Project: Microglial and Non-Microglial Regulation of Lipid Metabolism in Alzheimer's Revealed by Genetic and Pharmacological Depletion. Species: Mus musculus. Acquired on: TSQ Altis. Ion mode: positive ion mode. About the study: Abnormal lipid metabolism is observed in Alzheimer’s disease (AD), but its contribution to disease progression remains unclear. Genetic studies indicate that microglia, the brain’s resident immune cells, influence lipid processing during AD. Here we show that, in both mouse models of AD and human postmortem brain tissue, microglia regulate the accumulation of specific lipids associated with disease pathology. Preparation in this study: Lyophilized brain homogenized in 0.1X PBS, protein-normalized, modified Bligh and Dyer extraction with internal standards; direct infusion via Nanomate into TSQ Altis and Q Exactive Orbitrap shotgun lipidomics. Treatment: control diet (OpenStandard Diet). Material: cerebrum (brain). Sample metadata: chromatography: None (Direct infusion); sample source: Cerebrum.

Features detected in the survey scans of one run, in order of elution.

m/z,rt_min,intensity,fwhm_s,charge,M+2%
960.5,0.08,1.2e5,8,-,-
949.9,0.10,1.6e5,5,-,-
905.3,0.10,1.1e5,10,-,-
952.9,0.12,1.1e5,23,-,-
924.5,0.13,1.3e5,9,-,-
895.6,0.15,1.6e5,9,1,-
532.0,0.15,1.5e5,9,-,-
985.4,0.15,1.5e5,4,-,-
528.5,0.15,1.3e5,8,-,-
948.4,0.15,1.2e5,5,-,-
956.2,0.15,1.1e5,7,-,-
929.5,0.15,9.0e4,11,-,-
699.1,0.17,1.5e5,9,-,-
868.9,0.17,1.2e5,12,-,-
958.4,0.17,1.1e5,8,-,-
906.3,0.17,1.1e5,8,-,-
989.4,0.17,8.6e4,14,-,-
568.7,0.18,1.6e5,7,-,-
870.9,0.18,1.4e5,4,-,-
932.1,0.18,9.8e4,8,-,-
564.4,0.20,1.5e5,9,-,-
891.4,0.20,1.0e5,17,-,-
710.2,0.20,9.9e4,10,-,-
653.9,0.20,8.7e4,7,-,-
858.4,0.22,1.5e5,6,-,-
589.8,0.22,1.4e5,9,-,-
566.1,0.22,1.0e5,30,-,-
852.0,0.22,8.8e4,6,-,-
607.5,0.23,1.6e5,13,-,-
685.9,0.23,1.4e5,13,-,-
704.8,0.23,1.1e5,7,-,-
868.1,0.23,7.8e4,7,-,-
919.8,0.23,7.4e4,5,-,-
596.0,0.25,1.3e5,8,-,-
514.9,0.25,1.2e5,14,-,-
931.7,0.25,7.7e4,17,-,-
512.0,0.27,1.2e5,9,-,-
666.2,0.27,8.0e4,12,-,-
865.0,0.27,7.9e4,12,-,-
888.3,0.27,7.0e4,11,-,-
643.6,0.28,1.4e5,9,-,-
854.7,0.28,1.3e5,18,-,-
564.9,0.28,9.3e4,5,-,-
895.9,0.30,7.6e4,11,-,-
942.1,0.32,1.3e5,11,-,-
717.1,0.32,1.1e5,9,-,-
942.8,0.32,9.6e4,14,1,-
932.6,0.32,7.8e4,12,-,-
977.9,0.32,6.5e4,17,-,-
963.0,0.32,5.8e4,9,-,-
994.2,0.32,5.6e4,9,-,-
703.6,0.33,1.3e5,10,-,-
574.1,0.33,1.1e5,6,-,-
719.0,0.33,1.1e5,8,-,-
947.4,0.33,8.0e4,26,-,-
928.9,0.33,6.9e4,8,-,-
897.9,0.33,6.7e4,7,-,-
948.3,0.35,1.6e5,5,-,-
715.7,0.35,1.4e5,13,-,-
900.5,0.35,8.6e4,11,-,-
918.8,0.35,7.8e4,6,-,-
664.9,0.35,7.1e4,16,-,-
960.2,0.35,7.1e4,6,-,-
931.2,0.35,6.9e4,17,-,-
521.7,0.35,6.9e4,6,-,-
954.7,0.35,6.6e4,12,-,-
859.3,0.35,6.3e4,6,-,-
998.2,0.35,6.2e4,7,-,-
980.3,0.35,5.9e4,17,-,-
670.2,0.37,1.6e5,8,-,-
672.9,0.37,1.4e5,13,-,-
611.0,0.37,1.4e5,11,-,-
591.6,0.37,1.4e5,13,-,-
585.0,0.37,1.3e5,20,-,-
853.9,0.37,1.2e5,8,-,-
539.0,0.37,9.9e4,10,-,-
626.0,0.37,8.5e4,4,-,-
937.7,0.37,8.3e4,14,-,-
936.5,0.37,8.1e4,18,-,-
662.0,0.37,7.7e4,9,-,-
534.0,0.37,7.4e4,8,-,-
879.0,0.37,6.1e4,12,-,-
665.8,0.38,9.8e4,10,-,-
656.2,0.38,7.7e4,10,-,-
659.0,0.38,7.2e4,9,-,-
936.0,0.38,7.0e4,15,-,-
925.9,0.38,6.6e4,6,-,-
619.7,0.40,1.0e5,6,-,-
652.0,0.40,9.2e4,8,-,-
846.1,0.40,8.7e4,9,-,-
582.1,0.40,8.5e4,14,-,-
550.0,0.40,6.0e4,7,-,-
922.4,0.40,5.1e4,20,-,-
595.6,0.42,1.3e5,21,-,-
822.4,0.42,1.1e5,13,-,-
727.9,0.42,1.0e5,19,-,-
653.2,0.42,9.4e4,7,-,-
605.8,0.42,7.5e4,5,-,-
944.5,0.42,6.6e4,17,1,-
702.1,0.42,6.0e4,14,-,-
961.0,0.42,4.5e4,19,-,-
605.2,0.43,1.4e5,11,-,-
560.8,0.43,1.2e5,15,-,-
567.1,0.43,1.1e5,12,-,-
654.8,0.43,9.4e4,7,-,-
666.5,0.43,7.9e4,7,-,-
884.1,0.43,7.2e4,9,-,-
902.3,0.43,6.0e4,12,-,-
553.4,0.45,1.4e5,24,-,-
955.9,0.45,1.0e5,9,-,-
831.0,0.45,8.9e4,12,-,-
956.5,0.45,7.6e4,8,-,-
524.2,0.45,7.5e4,14,-,-
664.1,0.45,6.9e4,13,-,-
870.1,0.45,6.6e4,20,-,-
991.4,0.45,6.3e4,21,-,-
955.1,0.45,6.2e4,9,-,-
535.8,0.45,5.8e4,15,-,-
940.0,0.45,5.1e4,19,-,-
950.3,0.45,4.9e4,15,-,-
597.7,0.47,1.2e5,8,-,-
727.0,0.47,1.0e5,19,-,-
613.0,0.47,9.7e4,8,-,-
580.6,0.47,9.0e4,14,-,-
637.0,0.47,8.8e4,6,-,-
640.7,0.47,6.9e4,12,-,-
563.6,0.47,6.7e4,19,-,-
874.3,0.47,5.9e4,5,-,-
980.8,0.47,5.7e4,20,-,-
852.9,0.47,5.6e4,17,-,-
969.0,0.47,4.3e4,9,-,-
892.8,0.47,3.8e4,5,-,-
824.7,0.48,1.5e5,13,1,-
669.0,0.48,1.2e5,11,-,-
707.2,0.48,1.1e5,7,-,-
845.0,0.48,9.9e4,8,-,-
708.0,0.48,9.9e4,9,-,-
649.1,0.48,8.4e4,6,-,-
901.1,0.48,7.7e4,7,-,-
882.4,0.48,7.5e4,24,-,-
863.7,0.48,7.5e4,11,-,-
713.8,0.48,7.5e4,9,-,-
691.0,0.48,6.5e4,6,-,-
607.8,0.48,6.5e4,8,-,-
926.1,0.48,5.3e4,9,-,-
943.9,0.48,5.3e4,14,-,-
962.5,0.48,4.7e4,8,-,-
886.0,0.50,1.5e5,9,-,-
615.1,0.50,1.4e5,12,-,-
703.0,0.50,9.9e4,8,-,-
731.0,0.50,7.9e4,14,-,-
732.9,0.50,7.7e4,7,-,-
862.2,0.50,7.0e4,11,-,-
937.3,0.50,6.8e4,6,1,-
519.7,0.50,6.7e4,10,-,-
720.6,0.52,1.2e5,11,-,-
667.0,0.52,7.3e4,6,-,-
960.0,0.52,5.8e4,7,-,-
593.9,0.52,5.6e4,18,-,-
987.0,0.52,5.4e4,9,-,-
954.2,0.52,4.3e4,8,-,-
543.5,0.53,1.2e5,10,-,-
646.1,0.53,8.3e4,6,-,-
894.8,0.53,8.0e4,7,-,-
715.0,0.53,7.1e4,11,-,-
580.2,0.53,6.9e4,8,-,-
996.4,0.53,5.4e4,8,-,-
532.4,0.55,1.1e5,9,-,-
619.4,0.55,9.8e4,25,-,-
655.7,0.55,7.7e4,16,-,-
920.8,0.55,4.9e4,18,-,-
878.9,0.55,3.7e4,8,-,-
558.1,0.57,1.0e5,20,-,-
727.5,0.57,1.0e5,8,-,-
725.7,0.57,8.8e4,18,-,-
609.8,0.57,7.5e4,18,-,-
854.1,0.57,6.4e4,8,-,-
534.2,0.57,5.9e4,7,-,-
989.9,0.57,5.0e4,4,1,-
909.3,0.57,5.0e4,8,-,-
985.9,0.57,4.8e4,14,-,-
949.7,0.57,4.6e4,25,-,-
603.7,0.58,1.3e5,10,-,-
704.7,0.58,1.2e5,8,-,-
716.4,0.58,1.1e5,5,-,-
513.8,0.58,9.0e4,9,-,-
826.7,0.58,8.6e4,7,-,-
621.7,0.58,8.1e4,12,-,-
950.8,0.58,7.4e4,7,-,-
626.0,0.58,6.9e4,5,-,-
983.7,0.58,5.0e4,20,-,-
920.1,0.58,4.8e4,11,-,-
961.3,0.58,4.7e4,10,-,-
952.3,0.58,4.6e4,14,-,-
994.2,0.58,4.4e4,5,-,-
982.2,0.58,4.2e4,8,-,-
949.4,0.58,3.7e4,12,-,-
966.3,0.58,3.3e4,8,-,-
778.6,0.60,1.3e5,8,-,-
637.0,0.60,8.9e4,5,-,-
